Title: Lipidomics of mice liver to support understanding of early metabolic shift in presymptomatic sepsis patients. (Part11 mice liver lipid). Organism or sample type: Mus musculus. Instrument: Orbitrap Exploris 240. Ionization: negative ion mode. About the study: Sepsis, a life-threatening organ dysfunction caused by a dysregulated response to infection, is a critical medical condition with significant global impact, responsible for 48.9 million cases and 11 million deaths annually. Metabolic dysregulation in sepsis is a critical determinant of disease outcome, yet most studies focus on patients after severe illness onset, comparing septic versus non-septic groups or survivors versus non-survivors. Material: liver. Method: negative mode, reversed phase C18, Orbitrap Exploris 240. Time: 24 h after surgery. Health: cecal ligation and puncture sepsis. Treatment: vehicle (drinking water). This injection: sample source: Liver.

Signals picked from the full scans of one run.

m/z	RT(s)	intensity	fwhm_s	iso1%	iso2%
670.028	120	2.3e6	5	53	74
659.999	120	2.0e6	5	49	93
680.057	120	1.2e6	4	49	40
1143.239	120	1.1e6	3	63	35
1141.239	120	9.1e5	3	100	-
571.111	120	9.1e5	4	59	62
663.995	120	7.0e5	5	43	24
203.087	120	5.4e5	3	-	-
625.105	120	5.2e5	3	55	30
1124.187	120	5.2e5	3	103	93
719.091	120	4.9e5	4	38	35
695.110	120	4.5e5	4	65	44
1161.165	120	4.3e5	3	104	75
480.309	120	1.3e7	4	27	4
239.060	120	3.9e6	4	-	-
223.028	120	2.2e6	4	-	-
202.079	120	1.8e6	4	11	-
313.078	120	1.7e6	4	-	-
701.086	120	1.2e6	4	53	37
610.267	120	9.0e5	4	25	-
548.297	120	8.4e5	5	38	-
581.140	120	7.4e5	4	47	32
240.059	120	5.7e5	4	-	-
678.255	120	4.6e5	4	29	-
720.011	120	4.4e5	5	66	63
623.109	120	4.4e5	4	50	-
327.233	122	1.9e6	3	24	-
454.134	128	1.8e6	7	26	61
490.111	128	5.9e5	3	19	107
445.238	130	5.4e6	4	25	4
667.533	130	4.0e6	3	42	10
304.914	130	1.5e6	161	-	-
417.244	130	1.0e6	4	23	6
666.536	130	9.6e5	3	-	-
495.221	130	6.3e5	5	30	7
464.163	130	5.0e5	6	22	33
311.169	130	4.3e5	5	21	-
421.226	130	4.2e5	4	21	-
303.233	132	2.0e6	3	23	2
567.088	132	9.2e5	3	48	33
465.207	133	4.5e5	4	28	-
577.085	140	1.3e7	3	49	30
585.981	140	1.9e6	3	46	94
549.090	140	7.3e5	3	39	39
589.976	140	5.1e5	4	45	14
627.067	140	4.4e5	3	52	33
461.116	141	1.4e7	4	41	26
497.093	141	3.2e6	4	43	60
596.010	141	1.9e6	5	42	50
202.079	141	1.6e6	4	11	-
507.121	142	7.3e6	5	42	27
575.109	142	1.4e6	3	42	-
811.320	142	6.3e5	3	70	39
440.074	143	4.9e5	4	25	106
623.090	144	6.4e5	4	46	28
219.845	159	4.5e5	32	-	-
744.047	174	5.1e6	3	63	80
734.018	174	4.4e6	5	60	105
754.076	174	2.5e6	3	64	45
738.013	174	2.0e6	5	38	23
202.079	174	2.0e6	4	13	-
1310.200	174	8.7e5	4	61	62
757.024	174	7.7e5	5	57	61
771.992	174	6.7e5	5	37	61
769.995	174	5.8e5	5	47	-
725.122	175	2.2e7	5	63	46
313.078	175	5.1e6	5	23	14
655.159	175	2.5e6	4	58	45
645.130	175	1.4e6	5	55	66
239.060	175	1.0e6	5	-	-
1308.202	175	6.1e5	4	102	-
1272.226	175	5.7e5	3	121	-
297.047	175	5.5e5	3	-	-
223.028	175	4.8e5	5	-	-
1289.278	175	7.5e5	5	122	-
775.105	175	6.6e5	5	55	50
699.124	175	4.3e5	5	47	26
482.166	180	6.0e5	4	25	65
473.270	180	4.5e5	4	28	-
482.166	187	1.2e6	7	25	-
492.194	187	4.2e5	6	-	-
311.169	188	6.2e5	5	16	-
445.275	188	6.1e5	5	28	8
723.595	189	3.9e6	3	44	13
722.598	189	9.2e5	3	-	-
421.226	189	6.4e5	4	24	-
325.184	189	6.3e5	5	23	5
457.226	189	5.1e5	3	32	-
393.278	189	5.0e5	3	24	33
473.270	189	3.6e6	5	26	4
581.140	190	4.7e5	3	47	30
484.162	190	7.5e5	7	25	-
493.242	191	6.6e5	33	-	-
518.143	191	5.6e5	4	24	98
725.123	193	4.2e5	8	61	34
651.103	195	6.8e6	3	52	35
445.085	195	3.9e6	3	39	26
670.028	195	1.4e6	3	52	69
202.079	195	8.3e5	4	11	-
571.111	195	8.3e5	3	45	58
659.999	195	6.0e5	3	54	106
680.057	196	4.4e5	3	54	38
725.123	206	6.1e5	4	64	-
727.099	207	9.9e5	4	66	47
521.083	207	5.6e5	4	48	31
849.123	223	7.8e5	5	61	61
729.178	224	1.0e7	4	63	51
313.078	224	4.8e6	4	22	16
239.060	224	3.5e6	4	-	-
719.149	224	3.4e6	4	70	89
387.097	224	2.4e6	4	30	17
865.502	224	2.1e6	4	54	20
223.028	224	1.4e6	3	-	-
1437.315	224	7.6e5	5	115	-
773.143	224	4.9e5	5	51	24
755.174	224	4.8e5	4	77	63
746.167	224	4.8e5	4	54	46
297.047	224	4.8e5	3	-	-
771.146	224	4.5e5	4	50	-
799.141	224	1.9e7	5	68	51
202.079	224	8.3e6	3	11	-
818.066	224	8.0e6	3	63	76
808.037	224	5.0e6	3	70	104
828.095	224	4.4e6	3	70	55
203.087	224	2.0e6	3	-	-
1458.239	224	1.5e6	3	61	57
1420.263	224	1.3e6	3	121	-
846.011	224	9.3e5	3	51	38
201.071	224	8.7e5	3	-	-
203.074	224	7.9e5	3	-	-
833.041	224	6.5e5	3	58	48
1456.237	224	6.2e5	3	142	-
844.014	224	5.4e5	4	75	-
868.048	224	5.3e5	4	58	70
878.077	224	5.1e5	5	-	-
831.043	224	4.7e5	5	-	-
806.041	224	4.4e5	5	-	-
832.044	224	4.2e5	5	-	-
519.103	226	6.4e5	5	-	-
725.121	226	9.1e5	5	64	43
595.101	241	8.0e5	3	49	34
817.502	243	6.4e5	4	50	15
799.141	246	5.9e5	5	64	47
739.156	248	7.0e5	5	58	38
743.139	263	1.0e6	7	70	53
763.992	266	7.1e5	5	58	102
755.096	266	2.5e6	5	59	45
727.102	266	5.9e5	4	51	45
564.344	270	6.0e5	4	37	9
249.978	274	4.9e5	3	10	-
820.186	284	7.4e5	5	74	62
873.159	285	1.4e7	6	80	62
803.196	285	9.6e6	5	-	-
804.197	285	8.1e6	5	-	-
239.060	285	8.0e6	5	-	-
805.195	285	7.1e6	5	44	20
223.028	285	3.2e6	5	-	-
793.168	285	3.0e6	5	68	93
884.053	285	2.4e6	7	61	49
202.079	285	2.3e6	5	13	-
882.055	285	1.9e6	7	77	-
313.078	285	1.8e6	4	18	9
240.058	285	1.2e6	5	9	-
387.097	285	8.0e5	5	30	19
241.056	285	7.7e5	5	-	-
203.087	285	6.4e5	4	-	-
923.141	285	5.4e5	5	89	75
902.117	285	5.2e5	6	79	59
892.084	285	1.4e6	6	80	99
224.027	285	4.4e5	5	-	-
789.144	295	1.5e6	5	73	59
671.099	295	9.9e5	5	63	48
743.139	295	9.3e5	5	69	59
905.113	295	8.6e5	5	78	62
695.130	309	1.8e6	5	51	37
881.518	310	4.5e5	5	60	19
769.502	311	4.7e5	6	53	-
824.544	315	1.1e6	7	47	15
202.079	316	7.8e5	8	-	-
743.139	317	5.1e6	5	72	56
859.104	317	1.9e6	5	86	65
857.131	317	1.3e6	5	78	-
779.115	317	1.3e6	5	69	85
806.134	317	1.0e6	5	69	60
878.032	317	5.9e5	5	64	86
806.497	320	1.6e6	6	50	14
848.544	320	7.9e5	13	48	15
898.560	322	5.5e5	7	55	17
813.174	324	9.9e5	5	61	47
857.518	331	5.4e6	5	49	16
925.505	331	4.8e5	6	62	19
743.139	332	1.1e6	5	75	56
859.105	332	1.0e6	6	72	62
874.560	340	4.9e6	7	58	17
942.547	340	5.8e5	6	62	16
883.533	341	3.5e6	6	50	16
782.497	342	1.4e6	6	50	13
833.518	343	1.5e6	6	45	13
760.492	343	9.2e5	12	45	14
824.544	343	7.4e5	12	47	16
